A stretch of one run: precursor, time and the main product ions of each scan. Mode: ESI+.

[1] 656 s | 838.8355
{mz 121.1037 intensity 0.117; mz 146.1173 intensity 0.106; mz 158.9621 intensity 0.151; mz 226.9517 intensity 1.000; mz 227.9585 intensity 0.120; mz 242.9417 intensity 0.131; mz 253.8798 intensity 0.098; mz 263.1347 intensity 0.095; mz 295.9392 intensity 0.095; mz 362.9226 intensity 0.364; mz 379.9272 intensity 0.098; mz 388.8411 intensity 0.228; mz 430.9134 intensity 0.326; mz 431.1802 intensity 0.120; mz 476.4189 intensity 0.098; mz 498.9019 intensity 0.115; mz 564.8018 intensity 0.098; mz 566.8911 intensity 0.260; mz 566.9554 intensity 0.100; mz 568.8901 intensity 0.137; mz 573.3029 intensity 0.095; mz 634.8766 intensity 0.213; mz 636.4118 intensity 0.228; mz 702.8662 intensity 0.326; mz 706.4315 intensity 0.129; mz 770.8469 intensity 0.109; mz 776.4636 intensity 0.098; mz 823.5990 intensity 0.098}

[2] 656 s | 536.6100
{mz 128.9477 intensity 0.082; mz 131.9658 intensity 0.084; mz 137.1333 intensity 0.086; mz 147.0751 intensity 0.090; mz 153.0491 intensity 0.088; mz 197.9839 intensity 0.084; mz 207.8727 intensity 0.074; mz 214.2437 intensity 0.082; mz 226.9511 intensity 0.105; mz 256.2663 intensity 0.092; mz 282.3187 intensity 0.088; mz 284.2980 intensity 0.082; mz 284.3312 intensity 0.084; mz 369.1032 intensity 0.080; mz 400.1994 intensity 0.076; mz 404.9622 intensity 0.090; mz 434.8985 intensity 0.076; mz 467.0582 intensity 0.078; mz 478.2578 intensity 0.080; mz 492.4427 intensity 0.082; mz 492.5443 intensity 0.080; mz 494.2459 intensity 0.076; mz 503.2443 intensity 0.086; mz 533.2307 intensity 0.084; mz 533.3759 intensity 0.090; mz 534.2588 intensity 0.078; mz 534.4952 intensity 0.078; mz 536.6096 intensity 1.000}

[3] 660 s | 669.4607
{mz 158.9635 intensity 0.152; mz 167.9103 intensity 0.047; mz 201.1696 intensity 0.054; mz 226.9508 intensity 0.256; mz 228.9581 intensity 0.054; mz 243.9394 intensity 0.050; mz 292.2383 intensity 0.055; mz 294.9374 intensity 0.057; mz 337.2387 intensity 0.045; mz 362.9271 intensity 0.165; mz 364.9347 intensity 0.044; mz 369.2617 intensity 0.045; mz 369.3076 intensity 0.048; mz 430.9160 intensity 0.146; mz 462.8599 intensity 0.046; mz 484.3715 intensity 0.046; mz 498.8968 intensity 0.090; mz 551.4310 intensity 0.052; mz 566.8854 intensity 0.067; mz 633.9197 intensity 0.045; mz 634.8703 intensity 0.049; mz 640.4545 intensity 0.062; mz 640.9881 intensity 0.045; mz 644.7214 intensity 0.046; mz 666.9841 intensity 0.086; mz 667.4013 intensity 0.045; mz 667.4537 intensity 0.079; mz 669.4669 intensity 1.000}

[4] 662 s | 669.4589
{mz 142.9425 intensity 0.036; mz 158.9635 intensity 0.105; mz 164.9197 intensity 0.030; mz 210.9660 intensity 0.034; mz 226.9518 intensity 0.197; mz 228.9519 intensity 0.030; mz 232.9099 intensity 0.030; mz 259.2446 intensity 0.032; mz 272.1950 intensity 0.038; mz 283.2595 intensity 0.058; mz 294.9428 intensity 0.050; mz 309.2795 intensity 0.029; mz 352.9132 intensity 0.040; mz 362.9232 intensity 0.192; mz 364.9343 intensity 0.032; mz 373.2870 intensity 0.031; mz 430.9141 intensity 0.064; mz 436.2872 intensity 0.032; mz 498.9026 intensity 0.044; mz 597.0675 intensity 0.032; mz 631.8667 intensity 0.031; mz 636.1655 intensity 0.031; mz 665.6171 intensity 0.046; mz 666.8149 intensity 0.032; mz 666.9852 intensity 0.051; mz 667.4786 intensity 0.055; mz 667.6218 intensity 0.030; mz 669.4623 intensity 1.000}

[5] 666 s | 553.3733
{mz 158.9595 intensity 0.099; mz 225.1861 intensity 0.082; mz 232.1272 intensity 0.089; mz 235.1321 intensity 0.105; mz 254.2818 intensity 0.107; mz 282.3160 intensity 0.095; mz 284.8113 intensity 0.089; mz 342.8745 intensity 0.086; mz 352.8012 intensity 0.107; mz 421.7845 intensity 0.089; mz 441.2156 intensity 0.329; mz 482.0137 intensity 0.117; mz 497.2790 intensity 1.000; mz 498.2837 intensity 0.479; mz 499.2843 intensity 0.206; mz 508.5481 intensity 0.198; mz 510.5395 intensity 0.103; mz 518.2746 intensity 0.099; mz 538.2985 intensity 0.105; mz 548.4630 intensity 0.093; mz 550.3625 intensity 0.084; mz 550.6258 intensity 0.218; mz 551.0472 intensity 0.107; mz 551.3412 intensity 0.144; mz 551.4269 intensity 0.154; mz 551.5336 intensity 0.115; mz 551.6290 intensity 0.243; mz 551.8458 intensity 0.107}

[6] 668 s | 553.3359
{mz 181.1431 intensity 0.041; mz 201.0735 intensity 0.036; mz 201.1638 intensity 0.038; mz 226.9525 intensity 0.048; mz 254.2785 intensity 0.070; mz 265.9610 intensity 0.040; mz 352.8967 intensity 0.063; mz 362.9225 intensity 0.038; mz 385.1512 intensity 0.047; mz 441.2155 intensity 0.095; mz 442.2115 intensity 0.045; mz 454.9187 intensity 0.038; mz 497.2781 intensity 1.000; mz 498.2806 intensity 0.480; mz 499.2853 intensity 0.138; mz 506.5324 intensity 0.038; mz 515.2955 intensity 0.036; mz 520.8143 intensity 0.041; mz 539.4830 intensity 0.037; mz 545.2197 intensity 0.045; mz 550.3455 intensity 0.036; mz 550.5122 intensity 0.053; mz 550.6299 intensity 0.154; mz 551.1970 intensity 0.041; mz 551.3265 intensity 0.067; mz 551.3549 intensity 0.043; mz 551.6241 intensity 0.116; mz 551.7110 intensity 0.047}

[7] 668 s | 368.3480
{mz 169.0232 intensity 0.056; mz 214.2329 intensity 0.056; mz 282.3176 intensity 0.481; mz 282.3551 intensity 0.056; mz 283.3140 intensity 0.107; mz 301.1726 intensity 0.089; mz 301.2060 intensity 0.055; mz 302.1373 intensity 0.055; mz 308.3306 intensity 0.048; mz 309.3321 intensity 0.064; mz 312.3242 intensity 0.120; mz 326.3414 intensity 0.196; mz 327.3465 intensity 0.115; mz 330.2194 intensity 0.084; mz 356.8866 intensity 0.070; mz 365.1169 intensity 0.062; mz 366.1974 intensity 0.059; mz 366.3650 intensity 0.069; mz 368.3514 intensity 1.000}

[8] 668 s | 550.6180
{mz 140.9606 intensity 0.037; mz 221.1257 intensity 0.041; mz 226.2502 intensity 0.039; mz 226.9534 intensity 0.086; mz 227.9474 intensity 0.041; mz 230.0552 intensity 0.040; mz 235.0558 intensity 0.044; mz 235.0863 intensity 0.040; mz 265.9578 intensity 0.037; mz 385.1489 intensity 0.037; mz 402.7845 intensity 0.040; mz 436.5034 intensity 0.051; mz 441.2171 intensity 0.137; mz 475.2934 intensity 0.039; mz 476.3008 intensity 0.048; mz 481.2565 intensity 0.045; mz 497.2774 intensity 1.000; mz 498.2801 intensity 0.168; mz 513.3306 intensity 0.038; mz 518.8493 intensity 0.045; mz 520.5873 intensity 0.060; mz 521.8820 intensity 0.048; mz 538.3144 intensity 0.041; mz 547.3428 intensity 0.045; mz 548.3469 intensity 0.069; mz 548.5725 intensity 0.063; mz 548.6213 intensity 0.057; mz 550.6258 intensity 0.091}

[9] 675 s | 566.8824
{mz 105.0690 intensity 0.093; mz 127.0730 intensity 0.091; mz 144.0773 intensity 0.096; mz 158.9626 intensity 0.380; mz 162.9432 intensity 0.124; mz 226.9522 intensity 0.901; mz 227.9543 intensity 0.091; mz 268.3028 intensity 0.176; mz 275.1942 intensity 0.089; mz 282.3122 intensity 0.120; mz 283.3173 intensity 0.120; mz 284.2994 intensity 0.164; mz 285.1657 intensity 0.089; mz 287.1373 intensity 0.708; mz 294.9394 intensity 0.317; mz 362.9243 intensity 1.000; mz 364.9291 intensity 0.166; mz 429.3622 intensity 0.089; mz 430.9146 intensity 0.873; mz 431.9278 intensity 0.129; mz 498.1177 intensity 0.093; mz 498.8863 intensity 0.141; mz 520.5769 intensity 0.110; mz 532.3563 intensity 0.259; mz 563.3699 intensity 0.102; mz 564.6082 intensity 0.162; mz 564.8519 intensity 0.089; mz 565.3770 intensity 0.095}

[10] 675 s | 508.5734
{mz 200.9525 intensity 0.060; mz 213.1888 intensity 0.054; mz 226.9475 intensity 0.053; mz 254.2807 intensity 0.052; mz 257.3071 intensity 0.044; mz 258.2751 intensity 0.071; mz 262.2523 intensity 0.063; mz 282.3134 intensity 0.114; mz 284.3256 intensity 0.095; mz 306.9015 intensity 0.058; mz 312.8279 intensity 0.052; mz 318.0049 intensity 0.054; mz 347.2399 intensity 0.050; mz 354.3729 intensity 0.045; mz 368.4173 intensity 0.047; mz 371.1655 intensity 0.074; mz 371.1991 intensity 0.060; mz 372.1636 intensity 0.047; mz 377.8105 intensity 0.053; mz 389.2983 intensity 0.071; mz 434.8094 intensity 0.047; mz 438.1808 intensity 0.045; mz 439.1685 intensity 0.045; mz 441.2852 intensity 0.048; mz 469.3424 intensity 0.065; mz 505.3737 intensity 0.048; mz 506.5590 intensity 0.106; mz 508.5796 intensity 1.000}

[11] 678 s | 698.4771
{mz 108.0826 intensity 0.098; mz 161.0567 intensity 0.096; mz 187.9364 intensity 0.083; mz 195.1039 intensity 0.092; mz 220.9551 intensity 0.104; mz 226.9524 intensity 1.000; mz 229.1336 intensity 0.100; mz 253.1373 intensity 0.083; mz 257.1133 intensity 0.104; mz 261.0623 intensity 0.085; mz 279.1822 intensity 0.098; mz 311.2925 intensity 0.100; mz 312.2942 intensity 0.090; mz 362.9252 intensity 0.141; mz 422.8739 intensity 0.094; mz 430.3578 intensity 0.087; mz 430.9141 intensity 0.629; mz 453.5255 intensity 0.083; mz 498.9033 intensity 0.156; mz 523.6039 intensity 0.094; mz 566.8941 intensity 0.512; mz 634.4114 intensity 0.119; mz 670.4698 intensity 0.087; mz 677.4745 intensity 0.087; mz 694.6470 intensity 0.096; mz 695.4234 intensity 0.122; mz 695.5136 intensity 0.087; mz 695.5519 intensity 0.102}

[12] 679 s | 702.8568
{mz 158.9646 intensity 0.162; mz 219.7849 intensity 0.059; mz 226.9513 intensity 0.592; mz 241.7970 intensity 0.069; mz 264.1313 intensity 0.058; mz 282.2869 intensity 0.074; mz 297.1265 intensity 0.063; mz 352.1182 intensity 0.067; mz 362.9249 intensity 0.330; mz 404.3242 intensity 0.062; mz 430.9116 intensity 1.000; mz 431.9218 intensity 0.151; mz 494.5637 intensity 0.061; mz 498.8997 intensity 0.295; mz 499.9044 intensity 0.069; mz 520.2887 intensity 0.065; mz 566.8861 intensity 0.157; mz 567.8827 intensity 0.085; mz 569.0453 intensity 0.064; mz 634.4049 intensity 0.155; mz 634.8704 intensity 0.105; mz 669.4553 intensity 0.091; mz 670.4639 intensity 0.093; mz 698.9807 intensity 0.218; mz 699.4877 intensity 0.167; mz 699.7454 intensity 0.063; mz 699.9888 intensity 0.122; mz 700.4813 intensity 0.098}

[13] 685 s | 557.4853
{mz 123.9100 intensity 0.016; mz 129.8491 intensity 0.019; mz 155.0848 intensity 0.016; mz 157.0959 intensity 0.016; mz 226.9517 intensity 0.052; mz 259.1870 intensity 0.018; mz 271.1653 intensity 0.020; mz 279.1930 intensity 0.409; mz 280.1960 intensity 0.082; mz 352.8989 intensity 0.021; mz 354.9000 intensity 0.025; mz 372.4380 intensity 0.021; mz 378.1777 intensity 0.016; mz 416.5049 intensity 0.016; mz 420.8886 intensity 0.033; mz 493.1249 intensity 0.016; mz 546.4191 intensity 0.017; mz 551.8840 intensity 0.018; mz 553.8833 intensity 0.026; mz 554.3734 intensity 0.063; mz 554.4907 intensity 0.016; mz 554.5895 intensity 0.017; mz 554.8901 intensity 0.022; mz 555.2360 intensity 0.019; mz 555.3665 intensity 0.033; mz 555.5481 intensity 0.028; mz 555.8389 intensity 0.023; mz 557.4882 intensity 1.000}

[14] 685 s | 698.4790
{mz 65.0281 intensity 0.041; mz 158.9633 intensity 0.126; mz 226.9514 intensity 0.333; mz 227.9566 intensity 0.040; mz 294.9451 intensity 0.047; mz 301.7362 intensity 0.045; mz 311.2910 intensity 0.080; mz 362.9255 intensity 0.066; mz 398.2291 intensity 0.039; mz 430.9136 intensity 0.165; mz 476.3599 intensity 0.041; mz 494.5528 intensity 0.042; mz 498.8975 intensity 0.059; mz 510.7507 intensity 0.041; mz 561.4940 intensity 0.078; mz 566.8407 intensity 0.043; mz 566.8914 intensity 0.122; mz 628.5950 intensity 0.039; mz 634.4404 intensity 0.047; mz 634.8564 intensity 0.046; mz 669.4730 intensity 0.046; mz 674.1301 intensity 0.053; mz 688.8194 intensity 0.040; mz 695.4579 intensity 0.069; mz 695.6198 intensity 0.062; mz 696.2687 intensity 0.051; mz 696.6498 intensity 0.066; mz 698.4856 intensity 1.000}

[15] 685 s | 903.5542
{mz 204.1437 intensity 0.078; mz 209.0917 intensity 0.077; mz 226.9506 intensity 1.000; mz 227.9572 intensity 0.083; mz 274.1815 intensity 0.077; mz 294.9399 intensity 0.132; mz 362.9280 intensity 0.371; mz 430.9149 intensity 0.145; mz 431.9155 intensity 0.080; mz 498.8975 intensity 0.096; mz 522.5914 intensity 0.085; mz 547.2739 intensity 0.278; mz 547.3637 intensity 0.078; mz 558.9226 intensity 0.090; mz 566.8815 intensity 0.170; mz 575.2658 intensity 0.155; mz 576.2584 intensity 0.255; mz 577.2689 intensity 0.116; mz 634.8815 intensity 0.178; mz 661.3066 intensity 0.119; mz 662.3015 intensity 0.147; mz 702.8588 intensity 0.137; mz 759.5546 intensity 0.118; mz 770.8561 intensity 0.227; mz 899.7485 intensity 0.136; mz 899.7963 intensity 0.085; mz 901.6323 intensity 0.096; mz 903.5598 intensity 0.335}

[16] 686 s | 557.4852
{mz 186.1261 intensity 0.013; mz 204.0330 intensity 0.013; mz 207.1600 intensity 0.013; mz 225.1981 intensity 0.014; mz 226.9504 intensity 0.033; mz 228.9641 intensity 0.016; mz 245.0657 intensity 0.013; mz 271.0311 intensity 0.015; mz 279.1921 intensity 0.468; mz 280.1960 intensity 0.062; mz 281.1944 intensity 0.021; mz 352.9149 intensity 0.017; mz 353.0892 intensity 0.015; mz 420.8915 intensity 0.021; mz 461.7347 intensity 0.014; mz 472.5203 intensity 0.013; mz 483.5704 intensity 0.013; mz 489.0773 intensity 0.014; mz 498.2774 intensity 0.022; mz 499.2906 intensity 0.016; mz 509.5708 intensity 0.014; mz 519.0135 intensity 0.013; mz 553.8824 intensity 0.013; mz 554.3912 intensity 0.025; mz 554.5922 intensity 0.016; mz 555.3444 intensity 0.015; mz 555.9211 intensity 0.016; mz 557.4891 intensity 1.000}

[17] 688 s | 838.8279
{mz 158.9623 intensity 0.077; mz 203.1813 intensity 0.068; mz 226.9506 intensity 1.000; mz 238.0214 intensity 0.088; mz 255.0618 intensity 0.067; mz 275.1611 intensity 0.065; mz 291.2664 intensity 0.082; mz 291.9119 intensity 0.077; mz 294.9365 intensity 0.106; mz 362.2334 intensity 0.067; mz 362.9314 intensity 0.146; mz 430.9104 intensity 0.131; mz 487.1433 intensity 0.067; mz 498.8981 intensity 0.205; mz 532.9501 intensity 0.083; mz 557.4877 intensity 0.107; mz 566.8849 intensity 0.323; mz 567.8944 intensity 0.071; mz 573.2797 intensity 0.103; mz 634.8780 intensity 0.091; mz 698.4048 intensity 0.071; mz 702.8558 intensity 0.341; mz 703.8525 intensity 0.076; mz 703.9636 intensity 0.073; mz 770.8697 intensity 0.080; mz 771.4744 intensity 0.085; mz 809.3495 intensity 0.113; mz 836.9276 intensity 0.071}

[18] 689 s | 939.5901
{mz 127.0486 intensity 0.255; mz 158.9654 intensity 0.364; mz 163.1491 intensity 0.208; mz 175.7982 intensity 0.234; mz 226.9523 intensity 0.944; mz 227.9567 intensity 0.216; mz 366.1187 intensity 0.264; mz 378.8253 intensity 0.225; mz 378.8951 intensity 0.229; mz 477.2370 intensity 0.204; mz 494.5651 intensity 0.277; mz 498.8853 intensity 0.199; mz 503.2480 intensity 1.000; mz 504.2423 intensity 0.693; mz 522.5975 intensity 0.229; mz 557.4958 intensity 0.204; mz 659.3627 intensity 0.281; mz 660.3574 intensity 0.277; mz 683.3723 intensity 0.277; mz 694.2977 intensity 0.364; mz 702.8560 intensity 0.411; mz 770.8459 intensity 0.204; mz 830.2823 intensity 0.195; mz 935.5471 intensity 0.593; mz 936.5532 intensity 0.684; mz 936.6818 intensity 0.320; mz 936.9236 intensity 0.208; mz 937.5693 intensity 0.407}

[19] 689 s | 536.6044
{mz 83.0821 intensity 0.086; mz 90.9767 intensity 0.086; mz 142.9414 intensity 0.092; mz 153.1610 intensity 0.088; mz 157.1089 intensity 0.094; mz 161.1273 intensity 0.102; mz 171.1179 intensity 0.272; mz 200.9613 intensity 0.104; mz 256.2631 intensity 0.109; mz 284.2941 intensity 0.172; mz 285.2940 intensity 0.086; mz 287.8000 intensity 0.113; mz 306.2343 intensity 0.086; mz 309.2526 intensity 0.090; mz 317.8991 intensity 0.086; mz 336.9303 intensity 0.113; mz 347.3370 intensity 0.102; mz 399.0606 intensity 0.092; mz 437.2950 intensity 0.092; mz 444.3668 intensity 0.113; mz 445.3822 intensity 0.133; mz 447.2384 intensity 0.096; mz 492.5543 intensity 0.182; mz 507.1343 intensity 0.094; mz 507.2978 intensity 0.104; mz 533.2406 intensity 0.090; mz 533.8190 intensity 0.107; mz 536.6099 intensity 1.000}

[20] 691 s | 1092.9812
{mz 142.0903 intensity 0.039; mz 161.1324 intensity 0.032; mz 226.9486 intensity 0.058; mz 228.9618 intensity 0.033; mz 259.1175 intensity 0.031; mz 270.9762 intensity 0.033; mz 279.1928 intensity 0.539; mz 280.1964 intensity 0.144; mz 280.2284 intensity 0.032; mz 281.1999 intensity 0.041; mz 350.9792 intensity 0.041; mz 352.7874 intensity 0.035; mz 362.9382 intensity 0.076; mz 430.9079 intensity 0.051; mz 432.9288 intensity 0.041; mz 472.8634 intensity 0.037; mz 553.7198 intensity 0.033; mz 557.4919 intensity 1.000; mz 558.4913 intensity 0.460; mz 559.4952 intensity 0.126; mz 560.4940 intensity 0.036; mz 568.4152 intensity 0.034; mz 774.5854 intensity 0.036; mz 822.6804 intensity 0.035; mz 906.9402 intensity 0.036; mz 954.7745 intensity 0.033; mz 1088.8716 intensity 0.035; mz 1090.9736 intensity 0.034}

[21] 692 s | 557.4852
{mz 279.1935 intensity 0.384; mz 280.1967 intensity 0.060; mz 281.2016 intensity 0.006; mz 557.4924 intensity 1.000}

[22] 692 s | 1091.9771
{mz 173.9511 intensity 0.033; mz 209.9479 intensity 0.034; mz 211.0247 intensity 0.032; mz 226.9468 intensity 0.052; mz 268.9623 intensity 0.027; mz 271.0057 intensity 0.029; mz 279.1928 intensity 0.510; mz 280.1963 intensity 0.164; mz 280.2584 intensity 0.033; mz 281.1938 intensity 0.051; mz 319.0853 intensity 0.027; mz 362.9266 intensity 0.035; mz 430.8654 intensity 0.026; mz 478.1222 intensity 0.036; mz 498.8876 intensity 0.026; mz 502.8777 intensity 0.030; mz 556.1949 intensity 0.026; mz 557.4203 intensity 0.026; mz 557.4896 intensity 1.000; mz 557.5848 intensity 0.028; mz 558.4918 intensity 0.434; mz 559.4952 intensity 0.120; mz 560.5162 intensity 0.037; mz 562.4725 intensity 0.030; mz 673.4507 intensity 0.032; mz 706.4700 intensity 0.033; mz 889.7526 intensity 0.028; mz 1069.7054 intensity 0.026}

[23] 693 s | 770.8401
{mz 158.9625 intensity 0.288; mz 226.9526 intensity 1.000; mz 235.1315 intensity 0.202; mz 236.1357 intensity 0.108; mz 257.8319 intensity 0.077; mz 279.1898 intensity 0.085; mz 294.9408 intensity 0.139; mz 299.9639 intensity 0.094; mz 327.2341 intensity 0.086; mz 362.9298 intensity 0.231; mz 363.9356 intensity 0.085; mz 427.2516 intensity 0.081; mz 430.9143 intensity 0.402; mz 431.9300 intensity 0.079; mz 432.9163 intensity 0.081; mz 498.9035 intensity 0.681; mz 566.8952 intensity 0.449; mz 634.4088 intensity 0.092; mz 634.8740 intensity 0.449; mz 639.4305 intensity 0.079; mz 655.4647 intensity 0.086; mz 699.3863 intensity 0.079; mz 702.8560 intensity 0.189; mz 703.8542 intensity 0.085; mz 727.4913 intensity 0.121; mz 748.4945 intensity 0.090; mz 767.7236 intensity 0.104; mz 768.7367 intensity 0.139}

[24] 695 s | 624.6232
{mz 128.9941 intensity 0.068; mz 129.9836 intensity 0.051; mz 149.1323 intensity 0.050; mz 176.0889 intensity 0.051; mz 200.1080 intensity 0.057; mz 214.1466 intensity 0.053; mz 242.9408 intensity 0.053; mz 246.1894 intensity 0.047; mz 279.1924 intensity 0.464; mz 280.1981 intensity 0.121; mz 284.8108 intensity 0.047; mz 294.2362 intensity 0.045; mz 297.3332 intensity 0.049; mz 311.2952 intensity 0.082; mz 337.7519 intensity 0.062; mz 340.3533 intensity 0.095; mz 365.1795 intensity 0.047; mz 387.8564 intensity 0.046; mz 488.7758 intensity 0.046; mz 492.9021 intensity 0.047; mz 520.5887 intensity 0.046; mz 557.4908 intensity 1.000; mz 558.4944 intensity 0.596; mz 559.4993 intensity 0.083; mz 573.2366 intensity 0.047; mz 622.5167 intensity 0.053; mz 622.6545 intensity 0.056; mz 624.6275 intensity 0.123}

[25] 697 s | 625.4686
{mz 120.0645 intensity 0.050; mz 151.1092 intensity 0.056; mz 153.0920 intensity 0.068; mz 158.9594 intensity 0.060; mz 165.0506 intensity 0.053; mz 257.2086 intensity 0.051; mz 279.1943 intensity 0.391; mz 280.1938 intensity 0.061; mz 282.3162 intensity 0.093; mz 286.2290 intensity 0.067; mz 301.1708 intensity 0.064; mz 311.2923 intensity 0.115; mz 340.3549 intensity 0.123; mz 372.3201 intensity 0.061; mz 420.8848 intensity 0.097; mz 455.5187 intensity 0.084; mz 492.5433 intensity 0.061; mz 543.6289 intensity 0.067; mz 557.4874 intensity 1.000; mz 557.5475 intensity 0.079; mz 558.4916 intensity 0.432; mz 559.4875 intensity 0.128; mz 575.9971 intensity 0.053; mz 585.4913 intensity 0.055; mz 621.3989 intensity 0.068; mz 622.5154 intensity 0.099; mz 623.3724 intensity 0.072; mz 623.5361 intensity 0.082}

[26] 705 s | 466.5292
{mz 169.0261 intensity 0.026; mz 169.0623 intensity 0.025; mz 214.2099 intensity 0.032; mz 214.2552 intensity 0.030; mz 226.9444 intensity 0.027; mz 228.8108 intensity 0.037; mz 242.2857 intensity 0.041; mz 250.0185 intensity 0.028; mz 256.2613 intensity 0.027; mz 270.3162 intensity 0.029; mz 296.3246 intensity 0.029; mz 314.3431 intensity 0.028; mz 362.9193 intensity 0.025; mz 365.3874 intensity 0.025; mz 399.1911 intensity 0.038; mz 463.2884 intensity 0.025; mz 464.3469 intensity 0.031; mz 464.4135 intensity 0.020; mz 464.5103 intensity 0.055; mz 466.5335 intensity 1.000}

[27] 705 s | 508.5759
{mz 159.0123 intensity 0.035; mz 162.1313 intensity 0.033; mz 216.9268 intensity 0.041; mz 254.2871 intensity 0.040; mz 256.2645 intensity 0.065; mz 256.2995 intensity 0.056; mz 258.2912 intensity 0.041; mz 268.3013 intensity 0.031; mz 284.2962 intensity 0.034; mz 284.3264 intensity 0.035; mz 296.3448 intensity 0.037; mz 304.8241 intensity 0.034; mz 326.8729 intensity 0.034; mz 359.2630 intensity 0.040; mz 371.1634 intensity 0.060; mz 372.1657 intensity 0.031; mz 413.2753 intensity 0.033; mz 441.1390 intensity 0.030; mz 464.5227 intensity 0.044; mz 467.9555 intensity 0.034; mz 469.8125 intensity 0.038; mz 505.2934 intensity 0.039; mz 505.5032 intensity 0.031; mz 505.7229 intensity 0.034; mz 506.3711 intensity 0.040; mz 506.5259 intensity 0.034; mz 506.5658 intensity 0.041; mz 508.5800 intensity 1.000}

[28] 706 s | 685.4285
{mz 213.0805 intensity 0.008; mz 214.1536 intensity 0.007; mz 226.9521 intensity 0.013; mz 243.1405 intensity 0.009; mz 243.1777 intensity 0.008; mz 249.1215 intensity 0.009; mz 362.9253 intensity 0.012; mz 388.8454 intensity 0.009; mz 430.9254 intensity 0.007; mz 440.2015 intensity 0.007; mz 466.5514 intensity 0.007; mz 494.5827 intensity 0.007; mz 531.9929 intensity 0.007; mz 547.0829 intensity 0.007; mz 548.0793 intensity 0.007; mz 557.4832 intensity 0.010; mz 569.4842 intensity 0.007; mz 597.3480 intensity 0.008; mz 614.0908 intensity 0.007; mz 618.4107 intensity 0.007; mz 650.4155 intensity 0.007; mz 676.9881 intensity 0.009; mz 681.3076 intensity 0.007; mz 682.4650 intensity 0.007; mz 682.7109 intensity 0.010; mz 683.4219 intensity 0.010; mz 683.6183 intensity 0.009; mz 685.4331 intensity 1.000}

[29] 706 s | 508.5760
{mz 93.0854 intensity 0.044; mz 238.2415 intensity 0.036; mz 250.1842 intensity 0.044; mz 252.2594 intensity 0.037; mz 254.2878 intensity 0.048; mz 255.2865 intensity 0.037; mz 256.2921 intensity 0.048; mz 268.3083 intensity 0.045; mz 306.9073 intensity 0.055; mz 324.3546 intensity 0.040; mz 326.3429 intensity 0.038; mz 336.7918 intensity 0.039; mz 371.1578 intensity 0.046; mz 373.2399 intensity 0.043; mz 392.1995 intensity 0.035; mz 397.0297 intensity 0.035; mz 466.5041 intensity 0.036; mz 467.5103 intensity 0.037; mz 505.2745 intensity 0.054; mz 505.5641 intensity 0.036; mz 506.5271 intensity 0.072; mz 506.5759 intensity 0.070; mz 508.5806 intensity 1.000}

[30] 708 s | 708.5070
{mz 226.9534 intensity 0.081; mz 287.0426 intensity 0.063; mz 372.1682 intensity 0.051; mz 439.2024 intensity 0.208; mz 440.2087 intensity 0.093; mz 463.3636 intensity 0.051; mz 495.2645 intensity 1.000; mz 496.2702 intensity 0.380; mz 497.2795 intensity 0.052; mz 499.2889 intensity 0.058; mz 523.6093 intensity 0.055; mz 551.3305 intensity 0.406; mz 552.3289 intensity 0.120; mz 553.3343 intensity 0.077; mz 557.4841 intensity 0.056; mz 607.3880 intensity 0.129; mz 608.3929 intensity 0.088; mz 637.4086 intensity 0.055; mz 663.4507 intensity 0.550; mz 664.4581 intensity 0.259; mz 665.4619 intensity 0.216; mz 667.3774 intensity 0.053; mz 704.7039 intensity 0.074; mz 705.4653 intensity 0.065; mz 706.4650 intensity 0.078; mz 706.4979 intensity 0.058; mz 706.7253 intensity 0.120; mz 708.5099 intensity 0.613}

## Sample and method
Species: Cyanobacteria
MS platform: maXis
Preparation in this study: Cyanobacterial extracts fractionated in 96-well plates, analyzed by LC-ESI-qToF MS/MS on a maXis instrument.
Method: LC-ESI-qToF MS/MS, maXis
Study: Cyanobacteria
MassIVE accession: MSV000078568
